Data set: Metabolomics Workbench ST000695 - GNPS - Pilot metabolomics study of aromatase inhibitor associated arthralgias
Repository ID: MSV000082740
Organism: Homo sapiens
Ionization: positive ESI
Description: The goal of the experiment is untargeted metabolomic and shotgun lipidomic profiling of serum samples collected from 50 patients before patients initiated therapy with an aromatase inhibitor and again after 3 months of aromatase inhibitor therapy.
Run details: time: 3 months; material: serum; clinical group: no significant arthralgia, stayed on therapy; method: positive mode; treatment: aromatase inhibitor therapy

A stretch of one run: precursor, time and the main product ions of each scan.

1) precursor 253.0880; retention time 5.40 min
strong (>30%): 59.063 116.969 195.037
medium (5-30%): 134.979

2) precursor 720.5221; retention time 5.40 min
strong (>30%): 621.345
medium (5-30%): 184.074 500.479 518.497 680.417 680.460 690.990
weak (<5%): 461.783

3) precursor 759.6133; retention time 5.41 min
strong (>30%): 701.560
medium (5-30%): 184.074

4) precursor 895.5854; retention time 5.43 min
strong (>30%): 701.560
medium (5-30%): 184.073 895.590

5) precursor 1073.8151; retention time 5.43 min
strong (>30%): 723.538 1073.815
medium (5-30%): 540.471 664.478 724.557
weak (<5%): 701.551

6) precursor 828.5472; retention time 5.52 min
strong (>30%): 828.553
medium (5-30%): 184.073 810.591
weak (<5%): 551.503 600.494 766.506

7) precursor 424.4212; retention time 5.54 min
strong (>30%): 59.063 364.259 407.338 424.427
medium (5-30%): 133.086 149.024 162.944 222.018 230.246 239.149 250.262 355.248 364.755 407.292
weak (<5%): 89.063 195.036 355.755 364.195

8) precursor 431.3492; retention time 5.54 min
strong (>30%): 167.071 195.036 237.083
medium (5-30%): 116.968 151.076 152.991 165.055 165.091 166.094 189.092 193.088 207.100 403.357 413.350
weak (<5%): 134.980 203.107 305.222 371.261

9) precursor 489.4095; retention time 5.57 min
strong (>30%): 237.083 489.403
medium (5-30%): 59.062 116.973 195.034 295.200 328.249 428.249 431.360

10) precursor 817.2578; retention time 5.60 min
strong (>30%): 817.254
medium (5-30%): 59.064 179.108 219.174 800.515
weak (<5%): 195.034 196.047 220.175 233.193 234.192 470.226 582.362 632.339 711.528 744.471 759.562 765.021 806.590

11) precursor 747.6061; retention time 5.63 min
strong (>30%): 184.073 689.558 747.602

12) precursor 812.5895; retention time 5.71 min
strong (>30%): 754.536
medium (5-30%): 184.073 812.593

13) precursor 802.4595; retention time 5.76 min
strong (>30%): 219.174 220.178 785.529
medium (5-30%): 729.463

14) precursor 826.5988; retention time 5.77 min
strong (>30%): 184.075 643.466 767.463 808.584
medium (5-30%): 621.503 768.551 806.492

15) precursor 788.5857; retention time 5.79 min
strong (>30%): 730.536 788.592
medium (5-30%): 184.074

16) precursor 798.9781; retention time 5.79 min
strong (>30%): 184.075
medium (5-30%): 411.053 605.068

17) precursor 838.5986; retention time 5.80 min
strong (>30%): 780.554
medium (5-30%): 184.074 838.607

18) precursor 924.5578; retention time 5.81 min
strong (>30%): 730.536
medium (5-30%): 184.075 924.558

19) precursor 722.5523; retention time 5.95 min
strong (>30%): 722.548
medium (5-30%): 502.493 520.506 682.456 693.008
weak (<5%): 86.098 184.076 264.261 280.261 280.285 326.244 347.028 362.279 462.796 687.491 692.991 703.570 703.592

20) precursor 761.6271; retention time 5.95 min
strong (>30%): 703.572
medium (5-30%): 184.073 761.620

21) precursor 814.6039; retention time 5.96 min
strong (>30%): 756.551
medium (5-30%): 184.073 814.603

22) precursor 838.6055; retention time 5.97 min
strong (>30%): 780.552
medium (5-30%): 184.073 838.603

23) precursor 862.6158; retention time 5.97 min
strong (>30%): 520.507 804.554 844.611 862.617
medium (5-30%): 264.268 502.496 538.518 802.543
weak (<5%): 184.072 682.566

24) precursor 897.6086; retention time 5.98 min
strong (>30%): 703.573
medium (5-30%): 184.073 897.600

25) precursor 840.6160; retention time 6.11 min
strong (>30%): 782.569
medium (5-30%): 184.074 840.618

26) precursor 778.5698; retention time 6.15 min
strong (>30%): 184.073 595.469 719.462
medium (5-30%): 146.982 573.487 732.554 733.558 751.573 752.573 756.554

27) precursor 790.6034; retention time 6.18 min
strong (>30%): 732.553
medium (5-30%): 184.073 369.351 404.389
weak (<5%): 756.551 757.554

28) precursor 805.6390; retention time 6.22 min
strong (>30%): 184.075
medium (5-30%): 622.496 746.490 782.566
weak (<5%): 787.610

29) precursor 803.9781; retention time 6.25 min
strong (>30%): 184.074 782.569 783.572
medium (5-30%): 784.573
weak (<5%): 185.076

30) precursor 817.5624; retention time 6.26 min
strong (>30%): 184.073 759.569
medium (5-30%): 185.076 758.572 782.576 783.573 784.571 806.566 807.565 808.573 809.578
weak (<5%): 645.486 769.482 785.570

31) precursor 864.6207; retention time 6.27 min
strong (>30%): 806.569
medium (5-30%): 184.073 864.618

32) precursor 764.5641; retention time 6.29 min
strong (>30%): 579.534 623.502
medium (5-30%): 184.073

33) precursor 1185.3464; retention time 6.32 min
strong (>30%): 782.567 806.569
medium (5-30%): 184.074 758.575 783.571 804.549 805.553 807.577 1185.338

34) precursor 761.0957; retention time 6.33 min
strong (>30%): 184.074
medium (5-30%): 185.077 186.078

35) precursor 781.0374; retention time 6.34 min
strong (>30%): 184.073 758.567 759.571 760.572 761.579
medium (5-30%): 185.077 186.077 597.481 598.482 721.474 722.476 762.579
weak (<5%): 575.498

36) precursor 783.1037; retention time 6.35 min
strong (>30%): 184.073
medium (5-30%): 125.000 185.076

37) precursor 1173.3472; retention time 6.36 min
strong (>30%): 782.568
medium (5-30%): 184.073 758.566 759.570 780.543 783.569 804.552 805.552 806.565 1173.344

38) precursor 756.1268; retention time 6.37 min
strong (>30%): 184.074
medium (5-30%): 185.072

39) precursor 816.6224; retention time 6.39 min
strong (>30%): 758.568
medium (5-30%): 184.074 808.583 816.619

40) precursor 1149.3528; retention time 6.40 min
strong (>30%): 758.569 782.569
medium (5-30%): 184.073 759.568 783.571
weak (<5%): 780.551

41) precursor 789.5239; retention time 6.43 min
strong (>30%): 184.073 478.327 502.329 526.326 661.421 758.565 759.571 782.565 785.585
medium (5-30%): 185.076 186.076 575.501 731.600 737.435 760.578 783.571 784.582 786.595

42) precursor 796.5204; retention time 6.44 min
strong (>30%): 580.536
medium (5-30%): 184.073 579.534 737.448 779.562 784.579

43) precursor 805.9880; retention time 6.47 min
strong (>30%): 184.074 784.583 785.586
medium (5-30%): 623.500 747.493 783.571 786.590
weak (<5%): 185.077 747.571 758.571 759.569

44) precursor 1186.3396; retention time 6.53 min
strong (>30%): 758.569 780.556 782.570 784.584 806.568 808.583 1186.350
medium (5-30%): 184.074 746.568 759.569 783.560 785.589 796.581 797.585 804.552 807.575 809.587 830.569

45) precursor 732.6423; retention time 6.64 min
strong (>30%): 184.073
medium (5-30%): 185.077 714.596

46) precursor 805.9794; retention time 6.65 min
strong (>30%): 184.073 784.581 785.585
medium (5-30%): 623.503 747.489 786.589
weak (<5%): 796.586 797.581

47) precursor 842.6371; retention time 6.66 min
strong (>30%): 784.584
medium (5-30%): 184.074 842.637

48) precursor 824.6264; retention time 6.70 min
strong (>30%): 766.573
medium (5-30%): 184.074

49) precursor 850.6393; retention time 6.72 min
strong (>30%): 792.589
medium (5-30%): 184.073 850.636

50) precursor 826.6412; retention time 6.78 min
strong (>30%): 768.591
medium (5-30%): 184.074 826.644

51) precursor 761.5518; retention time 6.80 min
strong (>30%): 184.073 185.076
medium (5-30%): 125.001 759.144

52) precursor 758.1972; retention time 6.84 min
strong (>30%): 184.074
weak (<5%): 185.076

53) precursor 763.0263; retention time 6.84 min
strong (>30%): 184.074
medium (5-30%): 185.077 186.078

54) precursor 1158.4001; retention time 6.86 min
strong (>30%): 760.585 761.588
medium (5-30%): 184.074 762.590

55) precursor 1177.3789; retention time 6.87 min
strong (>30%): 760.583 834.599
medium (5-30%): 184.073 761.586 835.603 1177.362

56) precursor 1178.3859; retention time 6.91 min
strong (>30%): 760.584 786.600 810.595
medium (5-30%): 184.074 761.593 787.605 811.601 835.592

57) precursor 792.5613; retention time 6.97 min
strong (>30%): 651.535
medium (5-30%): 184.074

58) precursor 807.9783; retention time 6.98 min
strong (>30%): 184.074 786.600 787.603
medium (5-30%): 788.606
weak (<5%): 185.077

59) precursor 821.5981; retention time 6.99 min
strong (>30%): 184.073 810.596
medium (5-30%): 185.078 649.514 786.599 787.599 788.606 811.602 812.600 813.612
weak (<5%): 773.501 789.615 814.619

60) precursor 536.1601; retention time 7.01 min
strong (>30%): 281.051 503.109 536.167
medium (5-30%): 147.066 299.062 326.968 341.020 415.037 519.138
weak (<5%): 221.086 265.019

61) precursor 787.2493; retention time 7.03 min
strong (>30%): 184.074
medium (5-30%): 125.001 185.077 785.076

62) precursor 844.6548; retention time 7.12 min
strong (>30%): 786.598
medium (5-30%): 184.074 844.651

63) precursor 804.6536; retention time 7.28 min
strong (>30%): 746.605
medium (5-30%): 184.074 804.653

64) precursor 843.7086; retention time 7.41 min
strong (>30%): 785.653
medium (5-30%): 184.074 843.701

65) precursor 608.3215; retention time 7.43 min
strong (>30%): 573.486 608.325
medium (5-30%): 261.222 281.121 311.259 313.275 335.260 337.272 591.499
weak (<5%): 280.118 336.182

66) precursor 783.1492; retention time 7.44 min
strong (>30%): 184.074
medium (5-30%): 185.077 641.568 760.594 762.594 764.632 765.634

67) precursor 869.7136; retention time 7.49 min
strong (>30%): 811.667
medium (5-30%): 184.074 811.589 869.717

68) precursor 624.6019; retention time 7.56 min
strong (>30%): 624.599
medium (5-30%): 59.063 237.078 327.285 522.593 589.505 606.578
weak (<5%): 59.071 283.268 297.271 355.277 371.044 522.615 548.530 589.465 606.613 607.522

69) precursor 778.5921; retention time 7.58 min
strong (>30%): 387.290 392.293 637.554
medium (5-30%): 184.074 359.257 420.324 510.304
weak (<5%): 361.272 418.308 637.591 720.578

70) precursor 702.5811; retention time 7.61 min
strong (>30%): 702.575
medium (5-30%): 59.062 184.073
weak (<5%): 309.285 339.288 355.075 357.072 364.266 371.094 383.312 411.312 429.092 667.443 685.409 685.445 685.499 685.588 698.926

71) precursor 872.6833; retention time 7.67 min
strong (>30%): 814.627
medium (5-30%): 184.073

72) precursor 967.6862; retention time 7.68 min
strong (>30%): 773.647
medium (5-30%): 184.073 967.683

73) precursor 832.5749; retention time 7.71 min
strong (>30%): 832.583
medium (5-30%): 184.074 649.517 773.508 774.649
weak (<5%): 185.075 773.654

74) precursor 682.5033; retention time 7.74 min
strong (>30%): 665.458
medium (5-30%): 496.269 497.273 552.329 553.334 608.387 609.396
